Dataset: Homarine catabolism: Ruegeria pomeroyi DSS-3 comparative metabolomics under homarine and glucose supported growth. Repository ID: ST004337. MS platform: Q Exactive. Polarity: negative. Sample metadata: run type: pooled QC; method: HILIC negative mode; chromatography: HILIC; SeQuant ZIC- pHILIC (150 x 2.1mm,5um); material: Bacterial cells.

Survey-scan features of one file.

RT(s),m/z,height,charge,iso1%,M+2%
277,105.045,1.6e5,-,-,-
277,130.040,1.5e5,-,-,-
277,133.051,1.3e5,-,-,-
277,136.050,1.3e5,-,-,-
277,134.035,1.2e5,-,-,-
277,65.997,1.2e5,-,-,-
277,110.035,1.2e5,-,-,-
277,61.017,1.2e5,-,-,-
277,123.055,1.1e5,-,-,-
277,171.067,1.1e5,-,-,-
277,118.040,1.1e5,-,-,-
277,148.051,1.1e5,-,-,-
277,150.066,1.1e5,-,-,-
277,131.035,1.1e5,-,-,-
277,163.062,1.0e5,-,-,-
277,138.066,9.1e4,-,-,-
277,122.035,9.1e4,-,-,-
277,107.024,9.1e4,-,-,-
277,157.051,8.8e4,-,-,-
277,147.067,8.4e4,-,-,-
277,124.050,8.4e4,-,-,-
277,108.055,8.3e4,-,-,-
277,96.055,8.0e4,-,-,-
277,95.024,7.9e4,-,-,-
277,186.078,7.9e4,-,-,-
277,159.067,7.7e4,-,-,-
277,66.008,6.9e4,-,-,-
277,175.062,6.8e4,-,-,-
277,97.039,6.7e4,-,-,-
277,114.018,6.3e4,-,-,-
277,108.019,5.7e4,-,-,-
277,74.023,5.6e4,-,-,-
278,82.040,3.3e5,-,-,-
278,68.013,1.7e5,-,-,-
278,164.065,1.1e5,-,-,-
278,214.080,9.0e4,-,-,-
279,61.016,1.4e5,-,-,-
280,145.051,1.3e5,-,-,-
280,101.059,1.0e5,-,-,-
280,117.927,2.8e5,-,-,-
